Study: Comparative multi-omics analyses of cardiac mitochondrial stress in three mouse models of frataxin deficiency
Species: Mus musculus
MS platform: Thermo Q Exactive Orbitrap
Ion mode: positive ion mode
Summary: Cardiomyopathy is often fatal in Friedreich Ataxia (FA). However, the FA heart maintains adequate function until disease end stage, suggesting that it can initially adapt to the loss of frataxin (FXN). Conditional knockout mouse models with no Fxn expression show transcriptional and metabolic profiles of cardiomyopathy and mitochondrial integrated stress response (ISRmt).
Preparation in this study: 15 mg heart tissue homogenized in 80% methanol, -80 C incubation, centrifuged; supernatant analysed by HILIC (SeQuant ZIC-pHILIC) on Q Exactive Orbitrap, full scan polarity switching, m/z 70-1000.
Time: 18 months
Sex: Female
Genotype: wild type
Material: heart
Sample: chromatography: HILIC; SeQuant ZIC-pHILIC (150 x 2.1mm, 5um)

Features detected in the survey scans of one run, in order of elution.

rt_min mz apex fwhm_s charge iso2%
11.71 421.113 1.5e5 9 - -
11.71 442.186 9.9e4 12 - -
11.71 281.098 9.3e4 9 - -
11.71 241.228 5.5e4 384 - -
11.73 663.143 3.5e5 14 1 -
11.73 175.071 2.4e5 11 - -
11.73 254.045 1.3e5 16 - -
11.73 134.049 9.6e4 9 - -
11.73 115.050 8.4e4 16 - -
11.73 248.170 7.2e4 234 - -
11.75 167.093 6.4e4 39 - -
11.75 305.135 5.8e4 12 - -
11.75 431.073 5.4e4 7 - -
11.75 330.553 5.3e4 6 - -
11.75 210.113 4.7e4 359 - -
11.75 164.092 4.5e4 230 - -
11.75 322.070 4.0e4 12 - -
11.75 147.071 3.4e4 20 - -
11.77 74.024 3.0e5 12 - -
11.77 156.027 1.8e5 10 - -
11.77 267.082 1.5e5 7 - -
11.77 249.108 8.7e4 12 - -
11.77 273.119 6.9e4 12 - -
11.77 98.060 6.1e4 363 - -
11.77 114.070 5.5e4 21 - -
11.77 273.040 4.7e4 11 - -
11.77 289.064 4.6e4 7 - -
11.77 233.077 4.3e4 5 - -
11.77 178.087 3.6e4 14 - -
11.80 438.067 1.7e5 11 - -
11.80 291.040 1.2e5 12 - -
11.80 311.034 9.8e4 11 - -
11.80 328.125 9.3e4 12 - -
11.80 424.077 8.8e4 10 - -
11.80 446.060 8.4e4 9 - -
11.80 256.093 8.3e4 13 - -
11.80 291.069 8.1e4 11 - -
11.80 557.116 7.7e4 9 - -
11.80 638.214 7.3e4 12 - -
11.80 219.098 7.2e4 22 - -
11.80 247.129 7.2e4 11 - -
11.80 135.042 7.2e4 11 - -
11.80 277.047 7.0e4 14 - -
11.80 280.103 6.9e4 14 - -
11.80 328.075 6.0e4 7 - -
11.80 259.051 6.0e4 12 - -
11.80 200.059 5.5e4 10 - -
11.80 148.004 4.9e4 14 - -
11.80 255.059 4.5e4 9 - -
11.80 190.071 3.9e4 11 - -
11.80 259.059 3.4e4 9 - -
11.82 527.159 2.5e5 12 1 -
11.82 289.052 1.9e5 11 - -
11.82 470.144 1.6e5 16 - -
11.82 298.102 9.1e4 10 - -
11.82 422.089 8.9e4 9 - -
11.82 213.018 4.3e4 14 - -
11.84 234.077 3.4e5 28 - -
11.84 151.087 3.2e5 22 - -
11.84 147.113 9.6e4 34 - -
11.84 169.058 7.1e4 8 - -
11.84 333.028 6.9e4 9 - -
11.86 232.141 2.4e5 16 - -
11.86 318.203 2.1e5 10 1 -
11.86 522.203 1.4e5 22 - -
11.86 204.134 1.3e5 11 - -
11.86 271.046 1.1e5 9 - -
11.86 250.051 9.4e4 12 - -
11.86 122.077 8.0e4 25 - -
11.86 199.044 5.1e4 6 - -
11.86 122.087 3.5e4 15 - -
11.88 112.087 6.9e4 42 - -
11.88 332.095 6.8e4 6 - -
11.88 352.055 6.3e4 10 - -
11.88 269.026 4.8e4 9 - -
11.88 227.032 4.4e4 9 - -
11.88 275.135 4.2e4 10 - -
11.88 114.111 3.6e4 11 - -
11.90 323.145 2.2e5 17 - -
11.90 144.102 1.8e5 15 - -
11.90 190.119 1.1e5 13 - -
11.90 184.090 9.7e4 46 - -
11.90 122.077 8.8e4 29 - -
11.90 225.072 7.9e4 52 - -
11.90 319.161 4.8e4 6 - -
11.90 284.086 4.8e4 9 - -
11.90 270.148 4.6e4 14 - -
11.90 164.056 4.1e4 9 - -
11.90 222.005 3.5e4 6 - -
11.90 228.227 3.4e4 5 - -
11.92 333.169 1.9e5 20 - -
11.92 216.985 1.9e5 8 - -
11.92 247.140 6.4e4 15 - -
11.92 106.086 3.1e4 14 - -
11.94 290.146 1.2e5 12 - -
11.94 542.068 1.0e5 14 - -
11.94 276.155 9.5e4 25 - -
11.94 326.102 7.3e4 13 - -
11.94 164.144 5.3e4 358 - -
11.94 443.059 4.0e4 5 - -
11.96 292.103 3.0e5 15 - -
11.96 388.998 1.5e5 17 - -
11.96 271.093 8.3e4 10 - -
11.96 232.037 7.5e4 22 - -
11.96 165.114 5.8e4 62 - -
11.96 562.096 5.5e4 10 - -
11.96 123.078 4.6e4 77 - -
11.96 282.035 4.4e4 7 - -
11.96 124.051 3.7e4 41 - -
11.96 132.072 3.6e4 116 - -
11.96 279.159 3.5e4 9 - -
11.96 75.100 3.1e4 10 - -
11.98 306.059 2.9e5 11 - -
11.98 89.071 9.5e4 128 - -
11.98 252.073 9.0e4 10 - -
11.98 186.088 6.3e4 47 - -
11.98 367.005 4.5e4 11 - -
11.98 142.050 4.4e4 27 - -
11.98 210.097 4.2e4 29 - -
11.98 184.097 4.0e4 17 - -
12.00 205.035 9.1e4 17 - -
12.00 530.018 5.6e4 12 - -
12.00 368.993 5.1e4 12 - -
12.00 151.050 3.8e4 17 - -
12.02 219.134 3.5e5 16 - -
12.02 336.022 3.3e5 14 - -
12.02 260.053 2.7e5 12 - -
12.02 146.981 1.5e5 34 - -
12.02 320.074 1.3e5 12 - -
12.02 554.996 1.1e5 12 - -
12.02 302.064 1.0e5 15 - -
12.02 293.021 9.7e4 17 - -
12.02 335.135 8.9e4 16 - -
12.02 561.013 8.6e4 14 - -
12.02 396.084 6.6e4 10 - -
12.02 477.042 6.2e4 10 - -
12.02 319.125 5.9e4 9 - -
12.02 277.139 5.8e4 11 - -
12.02 421.077 5.6e4 12 - -
12.02 509.998 4.2e4 6 - -
12.02 210.977 4.1e4 10 - -
12.02 353.114 4.0e4 10 - -
12.02 343.143 3.8e4 15 - -
12.02 356.087 3.8e4 5 - -
12.02 158.190 3.8e4 19 - -
12.02 215.158 3.7e4 19 - -
12.02 165.102 3.6e4 39 - -
12.02 489.090 3.6e4 10 - -
12.02 649.055 3.1e4 7 - -
12.05 486.054 2.9e5 10 - -
12.05 470.048 2.8e5 17 1 -
12.05 220.082 2.6e5 12 - -
12.05 164.008 2.0e5 16 - -
12.05 508.037 1.8e5 14 - -
12.05 539.033 1.2e5 10 - -
12.05 173.015 1.0e5 12 - -
12.05 262.140 9.1e4 29 - -
12.05 152.038 6.8e4 19 - -
12.05 284.054 6.6e4 14 - -
12.05 427.079 5.7e4 10 - -
12.05 372.046 5.6e4 7 - -
12.05 173.031 5.3e4 7 - -
12.05 304.162 4.3e4 15 - -
12.05 122.087 3.3e4 9 - -
12.05 213.124 3.2e4 12 - -
12.07 218.079 2.6e5 10 - -
12.07 455.059 1.6e5 10 - -
12.07 517.049 1.4e5 11 - -
12.07 235.093 1.1e5 15 - -
12.07 382.981 1.0e5 16 - -
12.07 253.008 9.5e4 12 - -
12.07 116.011 8.9e4 14 - -
12.07 176.067 6.3e4 10 - -
12.07 425.023 6.0e4 9 - -
12.07 298.036 6.0e4 14 - -
12.07 424.065 5.9e4 6 - -
12.07 327.046 5.8e4 17 - -
12.07 181.037 5.6e4 9 - -
12.07 312.016 5.5e4 16 - -
12.07 658.068 5.4e4 7 - -
12.07 276.084 5.4e4 9 - -
12.07 727.010 4.9e4 9 - -
12.07 467.127 4.9e4 10 - -
12.07 318.130 4.0e4 20 - -
12.07 469.071 3.6e4 12 - -
12.09 257.000 1.6e5 16 - -
12.09 184.028 1.1e5 17 - -
12.09 582.062 1.0e5 12 - -
12.09 155.010 9.2e4 17 - -
12.09 231.027 7.6e4 12 - -
12.09 209.021 7.1e4 14 - -
12.09 250.999 7.0e4 14 - -
12.09 156.066 6.2e4 62 - -
12.09 267.024 6.1e4 10 - -
12.09 251.995 6.1e4 16 - -
12.09 508.171 6.0e4 19 - -
12.09 292.114 5.2e4 9 - -
12.09 220.118 4.8e4 152 - -
12.09 296.038 4.1e4 14 - -
12.09 197.092 4.1e4 337 - -
12.09 207.124 3.9e4 21 - -
12.09 143.024 3.5e4 10 - -
12.09 713.021 3.5e4 7 - -
12.09 75.055 3.2e4 16 - -
12.11 191.066 3.8e5 14 - -
12.11 244.082 1.1e5 10 - -
12.11 732.094 6.7e4 9 - -
12.11 191.010 6.3e4 9 - -
12.11 248.053 4.2e4 7 - -
12.11 524.001 3.8e4 10 - -
12.11 155.045 3.3e4 22 - -
12.11 127.062 3.1e4 16 - -
12.13 450.128 3.8e5 15 1 -
12.13 701.099 1.4e5 11 - -
12.13 127.087 1.0e5 381 - -
12.13 296.098 9.1e4 27 - -
12.13 187.071 6.6e4 10 - -
12.13 386.062 5.1e4 9 - -
12.13 591.147 4.9e4 7 - -
12.13 761.221 3.6e4 325 - -
12.15 176.056 1.5e5 15 - -
12.15 274.103 1.2e5 15 - -
12.15 467.154 6.3e4 14 - -
12.15 339.070 5.1e4 11 - -
12.15 112.087 3.9e4 9 - -
12.17 497.057 2.1e5 9 - -
12.17 466.063 9.5e4 9 - -
12.17 223.075 6.8e4 12 - -
12.17 519.040 5.1e4 5 - -
12.17 173.129 4.2e4 346 - -
12.17 120.081 4.0e4 223 - -
12.17 472.110 3.8e4 7 - -
12.19 353.062 2.7e5 9 - -
12.19 384.057 1.8e5 7 - -
12.19 406.039 1.0e5 7 - -
12.19 315.059 5.3e4 11 - -
12.19 261.120 4.6e4 10 - -
12.21 600.051 1.6e5 11 - -
12.21 622.034 8.1e4 7 - -
12.21 315.080 6.4e4 10 - -
12.21 347.025 6.0e4 15 - -
12.21 212.053 4.8e4 9 - -
12.23 334.090 1.3e5 17 - -
12.23 686.202 3.8e4 15 - -
12.23 166.052 3.8e4 10 - -
12.25 423.079 1.7e5 11 - -
12.25 234.025 1.3e5 14 - -
12.25 260.197 1.1e5 16 - -
12.25 148.080 1.1e5 30 - -
12.25 536.080 6.9e4 9 - -
12.25 195.017 5.8e4 10 - -
12.25 416.373 5.6e4 56 - -
12.25 559.107 4.0e4 10 - -
12.25 207.159 3.9e4 31 - -
12.25 114.070 3.8e4 15 - -
12.25 202.144 3.7e4 326 - -
12.25 132.082 3.2e4 22 - -
12.25 207.078 3.2e4 15 - -
12.27 569.057 2.3e5 15 1 -
12.27 342.070 2.3e5 11 - -
12.27 159.113 2.2e5 360 - -
12.27 293.098 1.6e5 16 - -
12.27 322.074 1.4e5 11 - -
12.27 200.023 1.0e5 82 - -
12.27 423.131 9.3e4 11 - -
12.27 661.056 7.9e4 11 - -
12.27 468.125 6.2e4 9 - -
12.27 210.076 6.1e4 55 - -
12.27 216.015 5.0e4 11 - -
12.27 237.170 5.0e4 359 - -
12.27 145.134 4.7e4 343 - -
12.27 285.121 4.2e4 10 - -
12.27 775.100 4.1e4 16 - -
12.27 327.029 4.0e4 12 - -
12.27 203.061 3.6e4 9 - -
12.27 147.092 3.3e4 62 - -
12.27 834.239 3.2e4 20 - -
12.29 491.033 1.5e5 14 1 -
12.29 752.073 1.3e5 11 - -
12.29 213.040 9.8e4 11 - -
12.29 122.077 7.2e4 26 - -
12.29 270.148 4.1e4 12 - -
12.29 113.035 4.0e4 326 - -
12.29 185.022 3.6e4 31 - -
12.29 157.080 3.2e4 12 - -
12.31 615.155 2.3e5 14 1 -
12.31 510.028 1.5e5 15 1 -
12.31 732.077 5.9e4 11 - -
12.31 337.172 5.5e4 17 - -
12.31 194.048 5.1e4 10 - -
12.31 162.066 3.2e4 97 - -
12.34 684.120 1.2e5 10 - -
12.34 262.051 6.1e4 12 - -
12.34 287.100 5.6e4 10 - -
12.34 303.119 5.5e4 7 - -
12.34 279.072 5.3e4 30 - -
12.34 278.087 4.2e4 11 - -
12.34 159.100 3.5e4 20 - -
12.34 107.007 3.5e4 10 - -
12.34 183.077 3.1e4 11 - -
12.36 668.079 8.6e4 11 - -
12.36 672.072 7.6e4 9 - -
12.36 507.010 7.4e4 14 - -
12.36 526.005 6.3e4 11 - -
12.36 338.076 5.8e4 14 - -
12.36 199.039 5.7e4 51 - -
12.36 684.256 4.2e4 9 - -
12.36 294.207 4.1e4 354 - -
12.36 209.092 3.4e4 15 - -
12.36 84.057 3.3e4 12 - -
12.36 212.085 3.2e4 21 - -
12.38 389.132 2.4e5 17 1 -
12.38 262.069 1.3e5 15 - -
12.38 877.048 1.1e5 12 - -
12.38 472.001 7.3e4 10 - -
12.38 127.062 3.2e4 31 - -
12.40 153.077 3.5e4 174 - -
12.40 214.099 3.5e4 15 - -
12.42 625.116 3.0e5 12 1 -
12.42 333.169 1.7e5 17 - -
12.42 630.072 1.0e5 12 - -
12.42 422.036 9.8e4 14 - -
12.42 405.009 5.7e4 14 - -
12.42 874.099 5.6e4 10 - -
12.42 263.031 5.1e4 11 - -
12.42 177.088 4.7e4 24 - -
12.42 237.054 4.3e4 9 - -
12.42 267.024 3.9e4 10 - -
12.42 151.050 3.4e4 16 - -
12.44 335.074 2.0e5 14 - -
12.44 798.066 5.6e4 9 - -
12.44 164.082 5.0e4 180 - -
12.44 112.087 3.5e4 9 - -
12.44 284.197 3.2e4 9 - -
12.46 205.155 1.2e5 11 - -
12.46 469.050 6.3e4 10 - -
12.46 243.074 4.9e4 15 - -
12.48 484.277 1.2e5 15 - -
12.48 241.155 4.8e4 215 - -
12.50 776.084 2.8e5 11 1 -
12.50 697.102 1.9e5 7 1 -
12.50 188.056 6.7e4 12 - -
12.50 706.067 6.5e4 7 - -
12.50 795.115 5.4e4 6 - -
12.50 629.208 3.9e4 7 - -
12.52 371.037 4.5e5 11 1 -
12.52 247.094 1.7e5 15 - -
12.52 490.074 1.2e5 7 - -
12.52 218.984 1.1e5 49 - -
12.52 226.038 6.6e4 10 - -
12.52 248.088 6.0e4 15 - -
12.52 612.181 5.9e4 16 - -
12.52 526.015 5.4e4 12 - -
12.52 279.159 4.6e4 83 - -
12.52 521.068 4.0e4 6 - -
12.52 270.279 3.1e4 22 - -
12.52 168.102 3.1e4 30 - -
12.54 144.066 3.8e5 10 - -
12.54 364.100 3.7e5 10 1 -
12.54 168.066 2.3e5 9 - -
12.54 487.117 2.1e5 12 1 -
12.54 221.077 9.8e4 12 - -
12.54 260.011 8.7e4 45 - -
12.54 178.072 5.5e4 37 - -
12.54 279.006 5.3e4 44 - -
12.54 210.097 4.8e4 39 - -
12.54 263.028 4.3e4 48 - -
12.54 334.090 3.4e4 6 - -
12.54 184.097 3.3e4 63 - -
12.54 611.185 3.2e4 21 - -
12.56 191.066 3.8e5 14 - -
12.56 126.055 3.2e5 413 - -
12.56 202.108 1.7e5 14 - -
12.56 231.027 9.2e4 14 - -
12.56 371.057 7.2e4 16 - -
12.56 247.048 6.7e4 22 - -
12.56 97.028 6.7e4 15 - -
12.56 122.077 5.8e4 43 - -
12.56 469.070 4.1e4 14 - -
12.58 300.084 3.5e5 11 - -
12.58 447.033 1.1e5 10 - -
12.58 142.086 9.9e4 41 - -
12.58 253.008 8.8e4 15 - -
12.58 248.053 8.0e4 14 - -
12.58 213.016 6.6e4 12 - -
12.58 401.061 5.1e4 10 - -
12.58 666.930 5.0e4 7 - -
12.58 508.004 4.9e4 19 - -
12.58 88.039 4.1e4 16 - -
12.58 218.077 3.4e4 7 - -
12.58 203.007 3.3e4 42 - -
12.60 144.982 4.0e5 42 - -
12.60 239.139 1.4e5 57 - -
12.60 227.100 7.1e4 15 - -
12.60 353.921 6.8e4 16 - -
12.60 123.044 6.1e4 11 - -
12.60 122.077 5.9e4 20 - -
12.60 300.984 5.1e4 47 - -
12.60 350.075 4.5e4 17 - -
12.60 464.082 4.4e4 9 - -
